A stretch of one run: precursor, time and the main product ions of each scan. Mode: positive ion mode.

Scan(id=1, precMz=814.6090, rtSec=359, peak_list=[(184.0724, 122), (756.5513, 999), (814.6023, 169)])

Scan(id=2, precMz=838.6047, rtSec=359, peak_list=[(184.0724, 106), (780.5507, 999), (838.6045, 154)])

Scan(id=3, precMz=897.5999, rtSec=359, peak_list=[(184.0730, 160), (703.5731, 999), (897.5961, 200)])

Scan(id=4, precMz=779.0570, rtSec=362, peak_list=[(146.9814, 113), (184.0722, 779), (185.0760, 96), (573.4861, 203), (595.4642, 909), (596.4684, 104), (703.5756, 48), (719.4587, 999), (720.4671, 98), (743.6326, 86), (756.5523, 565), (757.5562, 738), (758.5646, 474), (759.5804, 73)])

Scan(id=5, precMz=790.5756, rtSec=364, peak_list=[(184.0730, 389), (369.3513, 999), (404.3892, 339), (607.4665, 102), (731.4597, 94), (780.5436, 51), (781.5353, 30), (781.5705, 33), (782.5626, 130), (783.5751, 40)])

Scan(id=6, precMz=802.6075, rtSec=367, peak_list=[(184.0734, 157), (219.1743, 134), (220.1775, 64), (619.4670, 302), (743.4596, 339), (744.5494, 999), (785.5313, 32)])

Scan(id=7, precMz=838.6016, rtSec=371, peak_list=[(184.0726, 122), (780.5523, 999), (838.6082, 330)])

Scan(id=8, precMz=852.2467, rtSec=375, peak_list=[(281.0513, 43), (355.0684, 152), (356.0694, 71), (357.0672, 110), (371.1003, 111), (372.1054, 58), (373.0983, 99), (429.0883, 46), (431.0842, 51), (445.1180, 58), (446.1216, 34), (447.1174, 78), (817.2106, 126), (852.2432, 999)])

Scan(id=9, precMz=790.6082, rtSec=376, peak_list=[(184.0727, 447), (369.3503, 63), (732.5516, 999), (756.5545, 52), (757.5595, 45)])

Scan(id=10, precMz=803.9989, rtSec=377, peak_list=[(184.0726, 553), (185.0756, 46), (782.5664, 890), (783.5703, 999), (784.5724, 247)])

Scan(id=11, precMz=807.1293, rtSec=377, peak_list=[(124.9996, 39), (184.0728, 999)])

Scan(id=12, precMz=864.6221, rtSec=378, peak_list=[(184.0726, 102), (806.5660, 999), (864.6176, 153)])

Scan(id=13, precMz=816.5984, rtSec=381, peak_list=[(184.0728, 172), (758.5671, 999), (782.5649, 48), (783.5710, 37), (816.5995, 285)])

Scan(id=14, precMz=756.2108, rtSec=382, peak_list=[(184.0738, 999), (185.0749, 54), (579.5249, 32)])

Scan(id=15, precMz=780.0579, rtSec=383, peak_list=[(184.0733, 504), (185.0760, 56), (758.5681, 751), (759.5720, 999), (760.5739, 444)])

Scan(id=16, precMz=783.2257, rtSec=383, peak_list=[(124.9996, 38), (184.0729, 999), (185.0759, 64)])

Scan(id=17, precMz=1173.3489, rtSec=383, peak_list=[(184.0732, 120), (758.5675, 435), (759.5648, 52), (760.5723, 35), (780.5378, 72), (780.5638, 51), (781.5417, 72), (782.5667, 999), (783.5764, 123), (804.5518, 93), (805.5540, 107), (806.5642, 390), (808.5880, 47), (1173.3446, 191)])

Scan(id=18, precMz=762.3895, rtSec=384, peak_list=[(124.9999, 32), (184.0733, 999), (185.0764, 436), (186.0777, 443), (187.0809, 98), (758.5676, 54)])

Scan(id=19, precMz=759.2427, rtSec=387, peak_list=[(86.0976, 30), (124.9999, 58), (184.0726, 999), (185.0756, 118), (757.1306, 32)])

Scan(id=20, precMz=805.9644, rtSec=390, peak_list=[(184.0733, 699), (185.0770, 52), (622.4876, 95), (746.4893, 51), (747.5695, 31), (758.5698, 72), (759.5688, 81), (782.5696, 49), (783.5768, 93), (784.5807, 999), (785.5872, 978), (786.5880, 171)])

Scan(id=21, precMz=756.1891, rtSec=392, peak_list=[(184.0739, 999), (185.0791, 62), (753.2076, 35)])

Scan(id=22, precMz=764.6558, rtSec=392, peak_list=[(184.0732, 125), (579.5322, 999), (623.5029, 641)])

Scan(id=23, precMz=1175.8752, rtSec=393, peak_list=[(184.0727, 128), (758.5666, 645), (759.5692, 324), (760.5746, 54), (782.5687, 188), (783.5711, 120), (784.5791, 999), (785.5856, 420), (807.5785, 36), (808.5797, 631), (809.5865, 318), (810.5807, 35)])

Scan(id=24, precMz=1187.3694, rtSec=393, peak_list=[(184.0732, 142), (758.5676, 518), (759.5690, 156), (782.5636, 320), (783.5622, 78), (784.5820, 654), (785.5853, 142), (796.5831, 109), (797.5790, 60), (806.5633, 263), (807.5578, 81), (808.5804, 999), (809.5826, 166), (832.5836, 94)])

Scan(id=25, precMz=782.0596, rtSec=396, peak_list=[(184.0730, 999), (758.5663, 58), (759.5693, 109), (760.5755, 108), (761.5727, 67)])

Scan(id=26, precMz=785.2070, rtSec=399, peak_list=[(124.9999, 42), (184.0732, 999), (185.0764, 52)])

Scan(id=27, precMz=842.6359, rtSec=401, peak_list=[(184.0735, 110), (784.5840, 999), (842.6349, 157)])

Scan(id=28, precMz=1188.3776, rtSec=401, peak_list=[(184.0733, 129), (758.5765, 55), (766.5696, 173), (767.5754, 98), (772.5863, 61), (773.5891, 50), (784.5789, 999), (785.5901, 216), (786.5877, 72), (792.5918, 90), (806.5525, 59), (807.5703, 83), (808.5847, 412), (809.5876, 86)])

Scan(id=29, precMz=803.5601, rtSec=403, peak_list=[(184.0732, 135), (478.3095, 21), (528.3492, 26), (744.5831, 34), (745.5833, 115), (758.5684, 37), (766.5627, 30), (784.5820, 68), (785.6075, 20), (792.5829, 57), (793.5950, 45), (796.5759, 71), (797.5793, 40), (803.5586, 999)])

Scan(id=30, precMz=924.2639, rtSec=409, peak_list=[(223.0611, 21), (266.9994, 20), (281.0495, 43), (297.0831, 20), (299.0577, 15), (341.0159, 55), (355.0675, 229), (371.0997, 249), (429.0865, 186), (445.1176, 134), (503.1038, 25), (519.1325, 25), (889.2225, 100), (924.2659, 999)])

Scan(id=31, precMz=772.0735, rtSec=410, peak_list=[(184.0727, 999), (185.0753, 95), (186.0776, 57), (599.4987, 59), (723.4871, 93), (724.4913, 66), (760.5827, 700), (761.5850, 411), (762.5876, 49), (766.5703, 177), (768.5854, 33), (772.0684, 140)])

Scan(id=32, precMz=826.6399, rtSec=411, peak_list=[(184.0728, 140), (768.5867, 999), (826.6380, 216)])

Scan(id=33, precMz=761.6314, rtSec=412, peak_list=[(86.0976, 35), (124.9999, 76), (184.0729, 999), (185.0756, 439), (497.3419, 33), (759.1427, 154)])

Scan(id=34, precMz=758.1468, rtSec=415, peak_list=[(184.0732, 999)])

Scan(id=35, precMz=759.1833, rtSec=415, peak_list=[(184.0731, 999), (185.0762, 68)])

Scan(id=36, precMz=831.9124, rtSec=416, peak_list=[(184.0732, 381), (185.0755, 31), (810.5981, 999), (811.6017, 979), (812.6066, 86)])

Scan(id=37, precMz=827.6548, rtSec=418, peak_list=[(184.0727, 322), (768.5948, 51), (769.5966, 456), (810.5991, 999), (811.6055, 34), (811.6187, 35), (827.6472, 931)])

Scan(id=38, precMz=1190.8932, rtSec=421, peak_list=[(184.0734, 92), (760.5851, 153), (761.5765, 37), (784.5846, 46), (786.5981, 999), (787.6028, 173), (808.5832, 283), (809.5831, 183), (810.5990, 607), (811.6013, 143), (1190.8844, 184)])

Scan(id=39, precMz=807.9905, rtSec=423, peak_list=[(184.0732, 502), (185.0757, 41), (786.5988, 918), (787.6015, 999), (788.6012, 202)])

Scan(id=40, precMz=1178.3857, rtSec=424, peak_list=[(184.0725, 138), (758.5562, 49), (760.5786, 572), (761.5784, 55), (782.5861, 48), (784.5834, 106), (786.6001, 999), (787.5960, 215), (788.6060, 62), (808.5757, 54), (809.5697, 76), (810.5939, 650), (811.6156, 48), (1178.3755, 145)])

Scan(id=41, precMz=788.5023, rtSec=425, peak_list=[(125.0003, 32), (184.0735, 999), (185.0767, 407), (186.0780, 154), (786.0737, 70)])

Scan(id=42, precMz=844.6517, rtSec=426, peak_list=[(184.0736, 109), (786.6006, 999), (844.6512, 163)])

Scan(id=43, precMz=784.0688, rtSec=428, peak_list=[(184.0733, 999), (185.0761, 71), (762.5830, 37)])

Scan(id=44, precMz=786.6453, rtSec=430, peak_list=[(86.0979, 39), (125.0002, 82), (184.0731, 999), (184.9623, 68), (524.3696, 79), (784.0769, 235)])

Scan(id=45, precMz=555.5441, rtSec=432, peak_list=[(264.2679, 166), (265.2726, 275), (266.2746, 241), (267.2770, 63), (282.2808, 37), (283.2822, 42), (284.2869, 48), (519.5179, 93), (535.5283, 55), (536.5314, 43), (537.5311, 999), (538.5347, 45), (555.5416, 146)])

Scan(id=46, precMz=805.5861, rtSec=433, peak_list=[(184.0721, 141), (185.0784, 34), (195.0363, 28), (253.0882, 140), (502.3277, 27), (611.5822, 36), (663.4271, 26), (747.6041, 344), (774.5687, 29), (782.5720, 98), (786.5980, 125), (787.6107, 58), (797.6173, 27), (805.5745, 999)])

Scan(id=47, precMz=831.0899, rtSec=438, peak_list=[(184.0743, 414), (185.0777, 83), (528.3516, 46), (772.5735, 48), (772.6113, 243), (772.6456, 133), (808.5746, 45), (808.6068, 57), (810.6044, 140), (812.6094, 93), (812.6381, 148), (813.6080, 106), (825.5663, 23), (831.0898, 999)])

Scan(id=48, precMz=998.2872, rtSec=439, peak_list=[(184.0766, 14), (267.0000, 17), (281.0527, 48), (297.0839, 18), (341.0186, 48), (355.0695, 163), (371.1019, 181), (429.0853, 134), (445.1223, 111), (503.1066, 62), (519.1343, 35), (812.5938, 31), (963.2463, 131), (998.2859, 999)])

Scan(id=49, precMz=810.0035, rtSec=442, peak_list=[(184.0731, 999), (750.5153, 42), (750.5608, 43), (784.5826, 31)])

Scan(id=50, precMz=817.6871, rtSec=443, peak_list=[(184.0734, 407), (758.5168, 70), (759.5683, 88), (759.6365, 999)])

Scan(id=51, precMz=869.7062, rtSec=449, peak_list=[(184.0733, 158), (811.5911, 58), (811.6658, 999), (869.7183, 116)])

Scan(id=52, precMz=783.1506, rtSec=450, peak_list=[(184.0732, 999), (262.2542, 104), (584.5797, 83), (602.5747, 68), (602.5947, 103), (605.5441, 92), (723.5446, 127), (758.5631, 68), (759.5684, 78), (759.6268, 58), (760.5804, 388), (762.5960, 365), (764.6404, 344), (780.5215, 59)])

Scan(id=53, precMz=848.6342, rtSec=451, peak_list=[(184.0727, 231), (789.6172, 120), (790.6203, 999)])

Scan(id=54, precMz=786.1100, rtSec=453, peak_list=[(184.0733, 999), (767.6393, 30)])

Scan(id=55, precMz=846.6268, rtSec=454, peak_list=[(184.0734, 112), (788.6144, 999)])

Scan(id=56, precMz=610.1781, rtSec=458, peak_list=[(221.0837, 93), (266.9997, 62), (281.0518, 70), (311.2615, 37), (313.2741, 104), (337.2743, 92), (339.2914, 46), (355.0708, 487), (400.9874, 45), (415.0416, 34), (489.0545, 24), (575.5029, 240), (577.1249, 26), (610.1843, 999)])

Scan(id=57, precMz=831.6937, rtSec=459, peak_list=[(184.0737, 242), (773.6458, 401), (831.6915, 999)])

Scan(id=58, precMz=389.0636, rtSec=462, peak_list=[(116.9677, 241), (134.9773, 32), (195.0364, 999), (371.0551, 187), (389.0656, 56)])

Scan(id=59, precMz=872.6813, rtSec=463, peak_list=[(184.0725, 124), (814.6309, 999)])

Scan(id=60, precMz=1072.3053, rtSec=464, peak_list=[(221.0862, 10), (281.0528, 32), (299.0628, 11), (341.0182, 32), (355.0707, 123), (371.1010, 155), (429.0881, 97), (445.1200, 93), (503.1056, 47), (519.1373, 22), (577.1263, 11), (667.1744, 9), (1037.2715, 112), (1072.3070, 999)])

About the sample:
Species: Homo sapiens
Clinical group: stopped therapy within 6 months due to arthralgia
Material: serum
Time: baseline
Method: positive mode
Treatment: before aromatase inhibitor therapy
Study: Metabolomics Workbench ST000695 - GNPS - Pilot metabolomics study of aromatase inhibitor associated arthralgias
